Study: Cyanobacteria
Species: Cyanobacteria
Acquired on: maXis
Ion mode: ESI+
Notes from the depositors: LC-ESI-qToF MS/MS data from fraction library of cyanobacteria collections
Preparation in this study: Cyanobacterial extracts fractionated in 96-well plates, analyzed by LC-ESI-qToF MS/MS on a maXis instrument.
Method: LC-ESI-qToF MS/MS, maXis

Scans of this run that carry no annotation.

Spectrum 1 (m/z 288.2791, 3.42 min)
peak_mz Abundance
286.273 1.000
286.312 0.266
158.118 0.162
201.074 0.120
101.003 0.116
286.146 0.112
162.973 0.107
226.232 0.104
247.885 0.098
104.965 0.096

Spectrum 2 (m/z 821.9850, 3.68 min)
peak_mz Abundance
587.079 1.000
531.943 0.757
714.987 0.608
561.039 0.595
562.973 0.581
724.238 0.581
418.870 0.567
693.964 0.567
574.037 0.554
671.190 0.541

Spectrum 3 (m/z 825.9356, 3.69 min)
peak_mz Abundance
358.896 1.000
822.030 0.822
484.489 0.713
263.905 0.699
750.253 0.699
312.160 0.671
600.896 0.671
361.073 0.630
379.897 0.603
392.982 0.603

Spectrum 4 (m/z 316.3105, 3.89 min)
peak_mz Abundance
162.972 1.000
180.984 0.554
240.982 0.437
272.298 0.351
197.078 0.221
120.104 0.208
150.934 0.208
213.864 0.195
239.167 0.190
203.105 0.182

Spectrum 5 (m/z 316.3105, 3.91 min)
peak_mz Abundance
240.986 1.000
162.973 0.455
237.144 0.386
180.980 0.318
239.162 0.282
314.336 0.276
258.995 0.253
198.997 0.208
242.100 0.188
205.117 0.179

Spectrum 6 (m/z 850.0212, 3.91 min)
peak_mz Abundance
437.194 1.000
438.194 0.268
807.997 0.234
809.003 0.054
439.194 0.044
585.245 0.039
220.935 0.038
161.096 0.035
247.245 0.035
462.205 0.035

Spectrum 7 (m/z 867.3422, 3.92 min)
peak_mz Abundance
453.166 1.000
454.172 0.625
455.163 0.357
437.187 0.112
156.201 0.103
453.026 0.080
455.224 0.078
136.975 0.074
522.078 0.069
175.034 0.065

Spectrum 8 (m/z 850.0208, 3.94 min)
peak_mz Abundance
437.194 1.000
808.000 0.375
438.198 0.223
809.002 0.082
437.248 0.077
439.202 0.075
583.960 0.062
694.869 0.037
450.117 0.036
705.928 0.036

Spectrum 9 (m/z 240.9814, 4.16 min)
peak_mz Abundance
162.975 1.000
180.981 0.285
164.969 0.127
183.099 0.115
193.156 0.089
200.969 0.087
133.066 0.081
198.996 0.078
217.042 0.077
234.031 0.077

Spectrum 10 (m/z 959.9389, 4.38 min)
peak_mz Abundance
688.953 1.000
957.994 0.936
461.019 0.905
845.815 0.889
910.793 0.746
303.160 0.682
893.353 0.667
474.121 0.651
940.987 0.651
957.707 0.651

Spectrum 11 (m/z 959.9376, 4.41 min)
peak_mz Abundance
957.987 1.000
771.440 0.638
152.947 0.617
333.010 0.553
288.924 0.521
579.304 0.521
226.938 0.511
869.211 0.489
359.020 0.479
826.859 0.479

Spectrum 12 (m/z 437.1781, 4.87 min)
peak_mz Abundance
357.140 1.000
372.172 0.899
371.158 0.797
397.129 0.783
226.953 0.768
330.032 0.754
410.170 0.754
98.991 0.724
361.196 0.724
140.067 0.710

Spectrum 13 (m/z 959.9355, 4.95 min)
peak_mz Abundance
957.993 1.000
507.517 0.817
945.905 0.744
327.106 0.683
870.227 0.646
899.802 0.646
233.079 0.622
456.558 0.622
849.924 0.610
927.894 0.610

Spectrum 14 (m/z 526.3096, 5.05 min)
peak_mz Abundance
442.114 1.000
419.183 0.843
452.950 0.800
261.133 0.757
270.991 0.700
447.049 0.657
198.113 0.643
221.142 0.643
326.861 0.643
406.173 0.643

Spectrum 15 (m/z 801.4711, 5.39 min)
peak_mz Abundance
226.953 1.000
797.545 0.984
636.357 0.966
487.171 0.949
687.128 0.933
712.729 0.933
652.125 0.865
469.998 0.848
738.527 0.831
126.958 0.814

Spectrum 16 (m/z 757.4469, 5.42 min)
peak_mz Abundance
713.963 1.000
711.955 0.974
656.937 0.718
709.853 0.693
220.941 0.680
743.376 0.654
210.924 0.577
275.171 0.577
660.793 0.577
581.928 0.564

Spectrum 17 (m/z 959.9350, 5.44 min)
peak_mz Abundance
957.988 1.000
375.221 0.242
242.928 0.238
302.184 0.238
776.397 0.238
502.014 0.233
837.924 0.223
731.762 0.218
781.768 0.218
822.056 0.218

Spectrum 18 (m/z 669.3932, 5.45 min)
peak_mz Abundance
155.064 1.000
201.110 0.893
666.324 0.875
398.911 0.839
411.271 0.821
294.930 0.750
665.251 0.732
351.210 0.714
220.932 0.697
611.230 0.697

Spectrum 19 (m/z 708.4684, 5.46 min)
peak_mz Abundance
233.190 1.000
548.298 0.650
629.988 0.602
399.233 0.590
191.104 0.530
691.460 0.518
343.153 0.506
209.075 0.494
641.347 0.494
645.976 0.494

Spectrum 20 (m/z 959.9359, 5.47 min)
peak_mz Abundance
957.992 1.000
835.714 0.463
430.948 0.454
303.292 0.438
451.491 0.430
950.017 0.422
601.943 0.388
898.926 0.380
256.913 0.372
819.866 0.372

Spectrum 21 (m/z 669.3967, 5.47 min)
peak_mz Abundance
464.102 1.000
307.096 0.939
481.308 0.939
602.866 0.919
665.492 0.919
245.125 0.898
585.034 0.898
235.129 0.857
235.208 0.816
243.176 0.816

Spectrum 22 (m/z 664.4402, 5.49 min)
peak_mz Abundance
165.088 1.000
145.099 0.846
628.950 0.846
134.096 0.827
555.057 0.827
137.125 0.788
630.033 0.788
647.442 0.788
535.306 0.769
147.085 0.750

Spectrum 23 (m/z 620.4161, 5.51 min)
peak_mz Abundance
277.221 1.000
356.988 0.885
307.043 0.718
177.115 0.706
513.859 0.706
447.749 0.577
353.301 0.564
242.286 0.552
321.242 0.539
604.395 0.539

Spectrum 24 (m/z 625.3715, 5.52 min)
peak_mz Abundance
226.947 1.000
621.424 0.919
607.065 0.676
511.835 0.662
374.242 0.649
576.980 0.635
623.358 0.635
453.909 0.622
288.155 0.608
326.283 0.608

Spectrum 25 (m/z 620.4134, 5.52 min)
peak_mz Abundance
603.406 1.000
147.956 0.938
303.136 0.877
561.187 0.784
615.641 0.754
604.445 0.723
510.076 0.707
602.568 0.692
274.920 0.661
360.323 0.646

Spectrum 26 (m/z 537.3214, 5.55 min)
peak_mz Abundance
528.996 1.000
107.089 0.896
460.124 0.821
259.208 0.791
489.494 0.791
353.994 0.761
498.505 0.761
116.033 0.717
441.292 0.702
509.983 0.702

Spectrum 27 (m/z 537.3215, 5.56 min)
peak_mz Abundance
498.496 1.000
528.498 0.467
519.491 0.432
507.501 0.333
453.506 0.219
226.950 0.209
452.515 0.175
528.793 0.171
135.024 0.168
512.024 0.165

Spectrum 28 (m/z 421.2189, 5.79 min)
peak_mz Abundance
203.043 1.000
321.144 0.919
330.290 0.674
322.967 0.581
418.258 0.535
291.047 0.523
233.892 0.512
350.879 0.512
368.212 0.512
418.775 0.512

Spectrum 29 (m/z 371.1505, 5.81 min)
peak_mz Abundance
164.106 1.000
327.205 0.835
232.965 0.785
354.339 0.747
331.994 0.696
293.208 0.671
255.238 0.658
295.166 0.658
147.082 0.646
290.772 0.633

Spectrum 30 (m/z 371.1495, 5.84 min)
peak_mz Abundance
214.914 1.000
313.211 0.743
133.086 0.705
327.403 0.680
328.197 0.680
315.197 0.666
258.275 0.641
342.067 0.616
203.199 0.603
269.108 0.603

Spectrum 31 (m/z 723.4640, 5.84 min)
peak_mz Abundance
371.160 1.000
543.153 0.949
107.966 0.865
575.037 0.848
288.953 0.814
561.343 0.780
665.786 0.780
662.437 0.763
377.271 0.746
656.807 0.712

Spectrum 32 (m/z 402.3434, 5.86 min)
peak_mz Abundance
283.262 1.000
199.070 0.380
317.141 0.360
299.169 0.305
324.145 0.290
257.226 0.265
311.772 0.260
333.033 0.260
339.140 0.240
359.245 0.230

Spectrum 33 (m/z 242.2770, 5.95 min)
peak_mz Abundance
162.973 1.000
180.982 0.343
107.965 0.191
184.025 0.183
113.061 0.161
205.160 0.152
223.129 0.146
127.075 0.143
210.089 0.141
186.082 0.133

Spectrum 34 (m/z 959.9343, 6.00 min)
peak_mz Abundance
957.993 1.000
226.947 0.624
745.457 0.488
135.056 0.472
542.810 0.416
896.859 0.400
453.676 0.384
450.959 0.376
710.459 0.376
863.469 0.376

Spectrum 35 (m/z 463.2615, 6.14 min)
peak_mz Abundance
424.180 1.000
460.258 0.946
461.303 0.865
422.150 0.811
401.153 0.729
165.085 0.716
258.274 0.716
143.012 0.703
445.214 0.703
460.762 0.689

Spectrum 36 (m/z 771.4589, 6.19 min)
peak_mz Abundance
255.165 1.000
291.220 0.981
673.443 0.981
158.961 0.907
498.899 0.871
670.271 0.871
705.085 0.871
284.965 0.852
527.211 0.833
425.045 0.815

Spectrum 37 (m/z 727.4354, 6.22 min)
peak_mz Abundance
370.878 1.000
326.895 0.896
500.082 0.879
227.953 0.827
518.856 0.776
603.893 0.741
684.441 0.724
107.969 0.707
588.776 0.690
641.353 0.690

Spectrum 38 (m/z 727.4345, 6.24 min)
peak_mz Abundance
694.446 1.000
413.258 0.984
132.988 0.915
227.956 0.915
364.715 0.915
301.162 0.831
660.687 0.831
311.941 0.797
544.782 0.797
336.120 0.780

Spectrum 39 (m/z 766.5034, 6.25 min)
peak_mz Abundance
105.995 1.000
635.199 0.967
506.537 0.934
687.385 0.934
169.091 0.836
168.063 0.754
702.878 0.754
127.151 0.738
525.750 0.689
695.076 0.689

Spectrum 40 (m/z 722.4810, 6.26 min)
peak_mz Abundance
561.094 1.000
555.259 0.899
456.036 0.849
507.281 0.849
705.464 0.849
399.123 0.783
678.316 0.766
335.135 0.750
471.212 0.750
604.915 0.750

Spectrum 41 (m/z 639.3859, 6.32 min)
peak_mz Abundance
126.085 1.000
637.379 1.000
287.159 0.964
363.256 0.927
273.131 0.873
508.226 0.855
556.323 0.836
333.200 0.818
419.231 0.818
155.074 0.800

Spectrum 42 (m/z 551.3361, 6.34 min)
peak_mz Abundance
287.162 1.000
371.122 0.982
464.243 0.982
217.086 0.945
469.027 0.909
426.855 0.891
377.212 0.873
426.161 0.873
243.129 0.836
262.921 0.818

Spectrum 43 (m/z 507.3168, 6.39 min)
peak_mz Abundance
155.066 1.000
243.125 0.843
301.174 0.650
121.063 0.614
225.223 0.614
449.255 0.614
339.196 0.602
337.271 0.578
174.050 0.566
379.157 0.554

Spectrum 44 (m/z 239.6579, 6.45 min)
peak_mz Abundance
225.143 1.000
218.138 0.381
189.103 0.291
141.995 0.286
204.123 0.286
118.004 0.270
100.074 0.243
197.026 0.243
180.985 0.233
165.100 0.228

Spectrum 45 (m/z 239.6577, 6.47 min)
peak_mz Abundance
204.117 1.000
218.129 0.681
230.105 0.553
209.117 0.475
226.141 0.418
151.087 0.411
157.087 0.404
225.144 0.397
181.085 0.390
162.976 0.354

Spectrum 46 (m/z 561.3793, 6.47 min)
peak_mz Abundance
528.482 1.000
177.109 0.980
255.090 0.898
525.487 0.877
320.171 0.857
380.903 0.837
459.273 0.837
294.877 0.796
288.917 0.776
559.386 0.776

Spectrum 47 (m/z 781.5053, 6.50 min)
peak_mz Abundance
490.905 1.000
289.032 0.965
565.000 0.912
406.995 0.860
591.068 0.772
389.189 0.754
359.200 0.737
727.486 0.684
360.148 0.667
393.128 0.667

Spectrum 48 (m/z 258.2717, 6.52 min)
peak_mz Abundance
256.293 1.000
256.260 0.921
217.969 0.565
224.155 0.555
203.973 0.535
183.125 0.515
220.098 0.505
199.898 0.495
215.181 0.495
236.944 0.455

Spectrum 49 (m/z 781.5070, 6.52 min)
peak_mz Abundance
693.990 1.000
695.140 0.961
239.019 0.941
458.793 0.863
644.846 0.843
226.961 0.823
743.726 0.823
372.161 0.804
348.885 0.784
774.698 0.764

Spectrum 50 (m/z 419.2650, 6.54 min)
peak_mz Abundance
347.129 1.000
223.994 0.909
417.760 0.891
134.093 0.855
160.041 0.836
376.797 0.818
251.133 0.800
134.109 0.782
333.165 0.782
417.089 0.763

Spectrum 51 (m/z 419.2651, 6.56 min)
peak_mz Abundance
392.005 1.000
392.143 0.957
84.870 0.826
417.748 0.811
209.129 0.768
332.099 0.754
337.228 0.754
112.052 0.739
203.132 0.725
319.218 0.725

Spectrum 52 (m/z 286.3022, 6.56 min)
peak_mz Abundance
284.332 1.000
284.296 0.803
262.057 0.393
113.057 0.361
183.115 0.361
245.075 0.311
139.009 0.295

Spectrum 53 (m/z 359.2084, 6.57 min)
peak_mz Abundance
281.080 1.000
226.120 0.960
321.212 0.902
288.921 0.882
331.410 0.863
340.352 0.823
249.113 0.803
279.202 0.803
357.154 0.803
220.936 0.784

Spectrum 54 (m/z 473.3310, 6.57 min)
peak_mz Abundance
145.104 1.000
274.194 0.963
440.179 0.963
248.903 0.926
285.276 0.907
312.200 0.852
298.177 0.815
392.162 0.796
373.202 0.759
461.207 0.759

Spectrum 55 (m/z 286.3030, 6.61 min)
peak_mz Abundance
284.331 1.000
220.933 0.891
238.949 0.500
230.057 0.482
185.105 0.446
265.259 0.400
233.839 0.391
244.269 0.382
240.236 0.373
129.078 0.355

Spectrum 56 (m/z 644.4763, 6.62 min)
peak_mz Abundance
301.274 1.000
327.232 0.803
627.478 0.803
254.049 0.775
251.181 0.718
257.244 0.718
351.022 0.690
158.973 0.676
117.092 0.620
437.395 0.620

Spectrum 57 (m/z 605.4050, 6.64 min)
peak_mz Abundance
169.015 1.000
327.257 0.806
294.136 0.731
335.233 0.731
226.955 0.717
313.922 0.717
585.465 0.717
414.091 0.657
584.440 0.657
325.162 0.642

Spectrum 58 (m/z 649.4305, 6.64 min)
peak_mz Abundance
556.815 1.000
460.302 0.833
226.947 0.783
375.250 0.783
389.264 0.767
390.922 0.767
323.252 0.733
376.249 0.717
523.000 0.684
562.841 0.684

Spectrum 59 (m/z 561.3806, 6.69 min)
peak_mz Abundance
293.168 1.000
528.491 0.803
158.963 0.778
559.199 0.741
494.152 0.716
509.989 0.667
188.991 0.654
479.854 0.654
557.453 0.654
353.188 0.618

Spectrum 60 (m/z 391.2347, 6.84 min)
peak_mz Abundance
149.027 1.000
385.808 1.000
139.053 0.930
323.685 0.930
275.203 0.894
352.261 0.877
167.034 0.824
264.948 0.771
304.332 0.754
225.916 0.737

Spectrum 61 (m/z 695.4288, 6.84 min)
peak_mz Abundance
359.220 1.000
360.222 0.301
693.469 0.113
277.170 0.045
216.921 0.043
326.052 0.043
673.434 0.043
301.178 0.040
438.165 0.040
288.931 0.039

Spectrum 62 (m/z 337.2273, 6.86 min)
peak_mz Abundance
291.196 1.000
273.185 0.233
319.227 0.192
292.198 0.117
165.090 0.097
151.114 0.082
161.100 0.081
223.130 0.077
200.157 0.072
251.166 0.066

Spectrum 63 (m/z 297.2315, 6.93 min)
peak_mz Abundance
257.246 1.000
281.246 0.539
221.118 0.424
280.247 0.374
179.954 0.360
158.928 0.352
229.080 0.352
279.230 0.352
195.144 0.345
121.105 0.338

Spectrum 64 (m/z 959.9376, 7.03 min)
peak_mz Abundance
957.982 1.000
803.943 0.521
472.027 0.453
811.045 0.427
758.731 0.419
902.322 0.410
341.142 0.393
583.108 0.385
749.120 0.376
305.148 0.368

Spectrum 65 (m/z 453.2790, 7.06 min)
peak_mz Abundance
351.195 1.000
258.253 0.909
385.147 0.909
393.203 0.909
149.023 0.891
188.100 0.837
398.267 0.837
419.409 0.818
420.053 0.818
450.260 0.818

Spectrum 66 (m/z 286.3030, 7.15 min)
peak_mz Abundance
284.329 1.000
220.936 0.244
284.291 0.209
150.987 0.105
148.120 0.100
252.925 0.091
108.859 0.089
205.112 0.088
239.145 0.086
247.173 0.086

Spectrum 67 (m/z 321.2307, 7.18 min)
peak_mz Abundance
319.228 1.000
300.774 0.840
282.905 0.773
273.048 0.733
293.222 0.720
125.065 0.680
209.985 0.680
311.244 0.680
202.115 0.653
250.928 0.640

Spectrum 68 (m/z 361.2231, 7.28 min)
peak_mz Abundance
359.218 1.000
133.067 0.599
342.176 0.470
228.066 0.432
299.729 0.432
359.363 0.409
273.186 0.394
144.106 0.371
342.006 0.364
149.021 0.356

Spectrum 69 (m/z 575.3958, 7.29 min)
peak_mz Abundance
495.371 1.000
267.161 0.785
273.179 0.454
285.172 0.303
513.385 0.297
303.184 0.290
286.177 0.246
345.186 0.243
287.185 0.196
531.398 0.173

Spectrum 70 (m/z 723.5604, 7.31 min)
peak_mz Abundance
267.162 1.000
495.370 0.979
285.174 0.855
303.183 0.483
273.177 0.424
513.380 0.372
653.323 0.260
514.381 0.170
496.374 0.138
268.167 0.128

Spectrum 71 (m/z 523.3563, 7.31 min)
peak_mz Abundance
273.179 1.000
274.182 0.292
507.485 0.051
275.189 0.047
508.023 0.038
387.777 0.033
295.167 0.033
193.225 0.032
274.223 0.031
269.162 0.029

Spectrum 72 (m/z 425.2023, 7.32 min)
peak_mz Abundance
361.232 1.000
385.181 0.321
273.183 0.282
366.194 0.202
275.203 0.192
359.212 0.192
383.151 0.192
290.031 0.181
220.931 0.178
267.168 0.174

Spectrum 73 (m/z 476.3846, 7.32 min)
peak_mz Abundance
251.198 1.000
409.154 0.403
273.178 0.397
371.299 0.378
380.807 0.290
285.173 0.236
362.291 0.225
229.213 0.156
410.152 0.132
267.159 0.123

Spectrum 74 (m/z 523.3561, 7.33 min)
peak_mz Abundance
273.180 1.000
274.184 0.102
193.193 0.022
480.477 0.020
275.185 0.019
455.321 0.018
507.488 0.014
521.277 0.013
521.340 0.013
371.301 0.012

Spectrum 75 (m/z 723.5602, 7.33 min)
peak_mz Abundance
267.162 1.000
495.372 0.895
285.173 0.470
303.185 0.357
513.379 0.275
268.166 0.257
304.186 0.231
286.180 0.220
514.386 0.192
653.331 0.189

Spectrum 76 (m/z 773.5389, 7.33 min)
peak_mz Abundance
273.180 1.000
274.181 0.216
523.373 0.097
524.369 0.051
275.190 0.044
276.189 0.036
263.040 0.035
290.177 0.033
512.112 0.033
480.207 0.032

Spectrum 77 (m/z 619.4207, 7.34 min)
peak_mz Abundance
373.229 1.000
580.341 0.648
616.424 0.591
471.119 0.568
391.808 0.534
439.695 0.523
548.865 0.523
273.176 0.489
370.145 0.489
135.079 0.455

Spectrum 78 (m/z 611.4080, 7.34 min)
peak_mz Abundance
361.234 1.000
273.179 0.335
359.217 0.247
267.163 0.245
362.236 0.215
409.151 0.176
285.171 0.165
303.180 0.156
362.786 0.151
363.243 0.125

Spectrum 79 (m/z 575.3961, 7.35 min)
peak_mz Abundance
495.370 1.000
513.381 0.670
273.181 0.447
267.162 0.420
303.182 0.301
285.174 0.295
345.178 0.281
496.371 0.274
363.187 0.260
268.163 0.152

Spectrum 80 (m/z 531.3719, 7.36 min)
peak_mz Abundance
301.176 1.000
304.224 0.908
309.146 0.803
445.035 0.737
265.969 0.697
313.222 0.697
529.312 0.671
304.726 0.658
308.757 0.645
312.738 0.631

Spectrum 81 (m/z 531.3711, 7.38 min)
peak_mz Abundance
285.169 1.000
493.007 0.816
495.359 0.739
499.510 0.739
528.427 0.739
362.213 0.723
302.218 0.693
394.831 0.693
463.184 0.646
106.947 0.631

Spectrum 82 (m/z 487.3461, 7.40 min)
peak_mz Abundance
273.182 1.000
342.076 0.964
285.838 0.946
478.138 0.946
485.340 0.946
345.234 0.909
185.072 0.836
350.892 0.836
424.182 0.818
373.714 0.800

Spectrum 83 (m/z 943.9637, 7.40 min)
peak_mz Abundance
439.148 1.000
874.205 0.946
764.833 0.821
575.044 0.786
825.234 0.786
274.125 0.768
495.812 0.714
836.978 0.714
941.038 0.714
533.088 0.678

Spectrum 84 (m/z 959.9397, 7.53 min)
peak_mz Abundance
957.993 1.000
740.522 0.671
309.905 0.644
335.258 0.644
289.144 0.630
302.173 0.630
274.187 0.616
882.520 0.616
925.403 0.616
252.112 0.603

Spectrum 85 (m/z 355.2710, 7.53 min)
peak_mz Abundance
332.215 1.000
267.165 0.953
353.252 0.922
353.184 0.891
332.304 0.875
335.301 0.828
331.306 0.813
305.218 0.766
321.198 0.766
286.194 0.734

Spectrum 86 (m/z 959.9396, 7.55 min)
peak_mz Abundance
957.995 1.000
950.793 0.864
302.180 0.797
730.689 0.689
158.968 0.662
489.069 0.621
920.916 0.621
199.032 0.594
341.164 0.594
880.251 0.594

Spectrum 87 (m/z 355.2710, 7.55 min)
peak_mz Abundance
332.302 1.000
331.301 0.923
267.163 0.727
303.184 0.616
305.197 0.590
65.988 0.504
103.947 0.479
339.255 0.470
353.188 0.461
234.204 0.419

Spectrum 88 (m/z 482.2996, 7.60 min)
peak_mz Abundance
480.546 1.000
188.109 0.962
254.141 0.743
222.140 0.718
356.934 0.654
175.959 0.641
252.134 0.628
398.906 0.603
464.388 0.603
399.180 0.590

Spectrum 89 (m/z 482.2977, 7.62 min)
peak_mz Abundance
471.316 1.000
480.552 0.960
373.210 0.822
471.115 0.564
188.109 0.554
309.166 0.534
453.005 0.525
373.718 0.495
285.271 0.475
288.931 0.475

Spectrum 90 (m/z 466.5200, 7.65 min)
peak_mz Abundance
236.112 1.000
168.106 0.778
308.138 0.722
226.958 0.680
276.932 0.680
393.208 0.680
167.008 0.667
168.961 0.667
300.077 0.667
227.802 0.653

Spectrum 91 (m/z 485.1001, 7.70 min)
peak_mz Abundance
442.118 1.000
295.804 0.965
146.095 0.895
482.315 0.895
235.128 0.877
245.100 0.842
297.329 0.772
216.920 0.719
315.153 0.702
447.941 0.702

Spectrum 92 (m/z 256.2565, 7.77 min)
peak_mz Abundance
82.895 1.000
235.879 1.000
127.078 0.983
138.179 0.932
254.257 0.932
158.156 0.915
162.132 0.915
223.042 0.881
186.926 0.831
214.918 0.831

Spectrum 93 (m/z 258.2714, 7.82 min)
peak_mz Abundance
256.262 1.000
123.115 0.078
149.144 0.078
239.194 0.078
202.149 0.076
170.922 0.073
74.892 0.072
107.144 0.072
194.919 0.072
189.162 0.069

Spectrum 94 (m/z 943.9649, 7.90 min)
peak_mz Abundance
226.950 1.000
856.322 0.667
135.056 0.506
158.973 0.471
773.265 0.471
456.174 0.460
263.114 0.448
457.884 0.448
759.926 0.448
296.993 0.437

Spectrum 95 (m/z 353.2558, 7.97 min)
peak_mz Abundance
338.340 1.000
331.304 0.844
313.292 0.628
314.293 0.544
351.256 0.489
285.169 0.456
295.281 0.450
321.310 0.433
267.166 0.406
95.087 0.333

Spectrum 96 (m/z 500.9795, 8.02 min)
peak_mz Abundance
226.951 1.000
499.330 0.760
362.922 0.740
497.827 0.590
375.895 0.560
499.208 0.550
424.179 0.540
480.264 0.510
269.947 0.470
387.691 0.460

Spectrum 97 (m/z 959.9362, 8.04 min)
peak_mz Abundance
956.633 1.000
895.099 0.969
294.937 0.953
243.949 0.873
957.995 0.873
409.171 0.857
416.867 0.857
957.385 0.841
937.186 0.746
350.900 0.714

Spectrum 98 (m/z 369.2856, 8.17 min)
peak_mz Abundance
367.173 1.000
292.273 0.658
282.110 0.570
324.324 0.544
281.181 0.531
367.329 0.519
252.230 0.506
293.281 0.506
261.024 0.494
365.201 0.494

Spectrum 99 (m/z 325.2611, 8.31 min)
peak_mz Abundance
286.309 1.000
280.697 0.505
298.195 0.495
152.947 0.456
170.925 0.437
177.170 0.417
285.283 0.408
302.173 0.388
323.219 0.388
163.148 0.379

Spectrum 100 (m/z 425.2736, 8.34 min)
peak_mz Abundance
423.284 1.000
220.931 0.304
260.054 0.297
288.920 0.248
325.266 0.213
243.181 0.210
289.928 0.210
358.172 0.199
347.304 0.196
213.992 0.171

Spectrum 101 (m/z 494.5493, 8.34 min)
peak_mz Abundance
288.920 1.000
362.922 0.545
359.111 0.366
378.743 0.357
226.947 0.339
285.273 0.339
425.306 0.339
414.476 0.331
398.239 0.313
407.943 0.313

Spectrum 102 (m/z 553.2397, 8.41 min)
peak_mz Abundance
545.509 1.000
397.195 0.927
551.355 0.912
486.878 0.883
551.640 0.868
551.120 0.839
226.951 0.824
454.998 0.824
527.999 0.809
135.049 0.780

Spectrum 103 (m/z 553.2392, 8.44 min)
peak_mz Abundance
419.182 1.000
536.521 0.818
288.933 0.808
540.493 0.707
519.503 0.586
320.974 0.525
285.115 0.505
128.952 0.485
334.901 0.485
393.883 0.485

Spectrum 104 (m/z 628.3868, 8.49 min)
peak_mz Abundance
625.922 1.000
301.168 0.522
299.888 0.415
424.898 0.358
618.072 0.358
186.116 0.346
288.917 0.289
548.685 0.289
626.665 0.289
488.877 0.277

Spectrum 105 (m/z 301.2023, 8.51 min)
peak_mz Abundance
258.251 1.000
259.256 0.624
271.224 0.461
183.086 0.427
95.083 0.419
151.154 0.410
209.075 0.410
248.006 0.410
123.113 0.393
217.984 0.384

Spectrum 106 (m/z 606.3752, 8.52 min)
peak_mz Abundance
603.439 1.000
311.170 0.737
604.428 0.737
603.388 0.627
183.981 0.561
188.997 0.550
132.992 0.517
161.124 0.506
178.133 0.495
595.403 0.484

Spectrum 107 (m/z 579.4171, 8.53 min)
peak_mz Abundance
301.209 1.000
302.213 0.210
223.019 0.074
175.039 0.066
158.959 0.061
577.850 0.061
436.218 0.060
280.214 0.059
422.848 0.059
577.544 0.057

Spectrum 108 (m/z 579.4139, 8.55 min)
peak_mz Abundance
301.211 1.000
302.215 0.236
301.176 0.134
342.232 0.091
128.016 0.085
344.261 0.080
496.310 0.077
573.468 0.074
84.920 0.072
319.226 0.072

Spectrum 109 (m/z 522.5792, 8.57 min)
peak_mz Abundance
519.265 1.000
250.070 0.982
498.471 0.912
480.475 0.859
352.741 0.842
271.324 0.754
320.857 0.754
520.268 0.754
223.171 0.719
509.394 0.719

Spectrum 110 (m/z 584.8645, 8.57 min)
peak_mz Abundance
581.903 1.000
301.210 0.788
169.026 0.687
144.075 0.650
177.110 0.650
437.197 0.650
483.183 0.637
573.816 0.637
127.108 0.625
305.168 0.600

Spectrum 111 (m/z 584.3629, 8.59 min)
peak_mz Abundance
581.904 1.000
301.208 0.818
337.200 0.693
573.384 0.637
546.194 0.602
573.888 0.602
500.339 0.591
226.952 0.557
444.865 0.546
377.174 0.534

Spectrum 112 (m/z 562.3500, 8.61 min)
peak_mz Abundance
559.413 1.000
560.421 0.890
551.874 0.193
439.271 0.135
226.958 0.133
559.889 0.117
433.969 0.112
362.923 0.110
552.870 0.110
560.570 0.106

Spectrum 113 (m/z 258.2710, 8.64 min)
peak_mz Abundance
221.223 1.000
178.985 0.587
256.304 0.535
239.156 0.474
95.087 0.465
256.261 0.456
133.912 0.447
166.128 0.439
240.265 0.412
168.990 0.403

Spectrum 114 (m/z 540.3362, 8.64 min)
peak_mz Abundance
480.488 1.000
498.485 0.817
480.985 0.567
300.230 0.548
327.210 0.538
523.325 0.519
276.159 0.509
508.505 0.490
117.092 0.481
538.557 0.481

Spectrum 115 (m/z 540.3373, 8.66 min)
peak_mz Abundance
498.490 1.000
529.862 0.642
510.006 0.553
507.496 0.456
529.364 0.398
537.880 0.389
489.480 0.380
521.520 0.332
226.946 0.323
537.576 0.270

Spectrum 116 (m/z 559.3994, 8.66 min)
peak_mz Abundance
288.917 1.000
525.295 0.785
287.142 0.770
359.180 0.708
163.019 0.677
420.891 0.677
397.883 0.647
158.966 0.631
377.209 0.631
220.935 0.600

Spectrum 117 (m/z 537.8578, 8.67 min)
peak_mz Abundance
498.491 1.000
536.274 0.977
507.488 0.896
509.999 0.756
526.882 0.709
528.494 0.663
210.112 0.628
226.947 0.628
471.242 0.628
535.331 0.616

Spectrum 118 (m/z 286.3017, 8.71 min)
peak_mz Abundance
284.297 1.000
220.936 0.718
284.331 0.475
184.124 0.298
151.032 0.282
208.190 0.271
245.266 0.271
146.115 0.260
240.876 0.260
161.096 0.254
